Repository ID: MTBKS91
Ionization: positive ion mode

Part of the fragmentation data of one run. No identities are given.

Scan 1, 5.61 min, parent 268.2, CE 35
[250.2(100)]

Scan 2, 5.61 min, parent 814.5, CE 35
[796.5(2) 755.5(16) 754.5(100) 652.5(3) 634.5(5) 592.4(6) 574.4(8)]

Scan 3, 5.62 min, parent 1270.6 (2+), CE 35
[1252.7(3) 1211.6(24) 1210.7(100) 1209.9(3) 1108.6(3) 1090.6(3) 1049.7(2) 1048.6(9) 1030.6(8) 754.5(2) 592.4(3)]

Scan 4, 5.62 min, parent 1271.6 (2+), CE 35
[1252.7(3) 1212.6(8) 1211.7(60) 1210.7(100) 1108.7(3) 1090.6(3) 1049.7(5) 1048.6(8) 1031.7(4) 1030.7(6) 754.5(2) 592.4(3)]

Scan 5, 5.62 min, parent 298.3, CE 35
[282.2(10) 281.2(100) 280.5(8) 241.2(13) 227.2(3) 225.2(2) 224.2(28) 210.2(7)]

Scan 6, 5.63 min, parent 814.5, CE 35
[796.5(2) 755.5(23) 754.5(100) 652.4(2) 634.5(5) 592.4(7) 574.4(9)]

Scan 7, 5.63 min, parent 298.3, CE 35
[282.2(9) 281.3(100) 280.4(7) 241.3(12) 227.2(3) 224.2(25) 210.2(8)]

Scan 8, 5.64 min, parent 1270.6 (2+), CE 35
[1252.7(3) 1211.6(25) 1210.7(100) 1209.9(2) 1108.6(3) 1090.6(3) 1048.6(9) 1030.6(7) 754.5(2) 592.4(3)]

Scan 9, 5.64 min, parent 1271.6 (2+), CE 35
[1253.6(2) 1252.7(4) 1212.6(8) 1211.6(69) 1210.7(100) 1108.6(3) 1090.6(3) 1049.6(5) 1048.6(8) 1031.6(4) 1030.6(7) 754.5(3) 592.4(3)]

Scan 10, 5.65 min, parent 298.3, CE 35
[282.2(8) 281.3(100) 280.3(5) 241.3(12) 227.3(2) 224.3(26) 210.2(7)]

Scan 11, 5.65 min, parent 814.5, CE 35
[755.4(15) 754.5(100) 753.9(4) 652.5(3) 634.4(5) 592.4(7) 574.4(10) 545.4(2)]

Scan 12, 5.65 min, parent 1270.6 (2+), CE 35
[1252.7(3) 1211.6(25) 1210.7(100) 1108.7(3) 1090.6(3) 1049.6(2) 1048.7(9) 1030.6(7) 754.5(2) 592.4(3)]

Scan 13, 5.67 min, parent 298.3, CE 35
[282.2(11) 281.3(100) 280.4(7) 241.3(13) 227.3(2) 225.2(2) 224.2(27) 210.2(7)]

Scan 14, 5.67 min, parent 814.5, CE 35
[796.5(2) 755.4(20) 754.5(100) 753.9(3) 652.5(2) 634.5(5) 592.4(7) 574.4(9)]

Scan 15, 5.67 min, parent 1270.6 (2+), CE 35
[1252.7(3) 1211.6(27) 1210.7(100) 1210.0(4) 1108.7(3) 1090.7(3) 1049.6(3) 1048.6(9) 1030.7(7) 592.4(3)]

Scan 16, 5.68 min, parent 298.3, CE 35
[282.2(11) 281.3(100) 280.4(8) 241.3(12) 227.3(2) 225.3(3) 224.2(27) 210.2(7)]

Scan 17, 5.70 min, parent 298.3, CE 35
[282.2(12) 281.3(100) 280.4(9) 241.2(13) 227.2(3) 225.2(2) 224.2(28) 210.2(7)]

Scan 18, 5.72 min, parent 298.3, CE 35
[282.3(8) 281.3(100) 280.5(13) 241.3(12) 227.3(2) 224.3(26) 210.2(7)]

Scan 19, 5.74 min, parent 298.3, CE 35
[282.3(10) 281.3(100) 280.4(16) 241.3(11) 227.3(2) 225.3(2) 224.2(27) 223.3(3) 210.2(7) 112.2(2)]

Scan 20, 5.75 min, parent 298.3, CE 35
[282.3(13) 281.3(100) 280.3(22) 279.3(2) 241.3(13) 227.3(3) 225.2(3) 224.2(27) 223.3(4) 210.2(7)]

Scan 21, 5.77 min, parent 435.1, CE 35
[417.1(5) 273.1(100)]

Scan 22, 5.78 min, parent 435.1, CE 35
[417.1(5) 416.4(2) 273.0(100)]

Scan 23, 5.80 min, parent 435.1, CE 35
[417.2(4) 416.5(2) 273.1(100)]

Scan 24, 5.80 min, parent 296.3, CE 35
[280.2(7) 279.3(100) 278.3(10) 239.3(12) 225.2(4) 222.2(30) 208.2(12)]

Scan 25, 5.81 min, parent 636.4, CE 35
[618.4(4) 577.3(8) 576.4(100) 547.4(8) 435.3(3)]

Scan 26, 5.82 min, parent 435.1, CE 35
[417.1(5) 416.5(3) 273.0(100) 255.3(2)]

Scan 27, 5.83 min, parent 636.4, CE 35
[618.4(5) 577.3(8) 576.4(100) 547.4(9) 435.3(3)]

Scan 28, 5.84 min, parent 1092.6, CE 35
[1075.6(3) 1074.6(7) 1033.6(16) 1032.6(100) 1003.6(2)]

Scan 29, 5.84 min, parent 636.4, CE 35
[618.5(4) 577.3(8) 576.4(100) 547.4(8) 435.3(3)]

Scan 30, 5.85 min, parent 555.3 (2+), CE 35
[637.5(4) 636.5(100) 474.4(24) 325.1(12) 295.0(20) 259.1(2)]
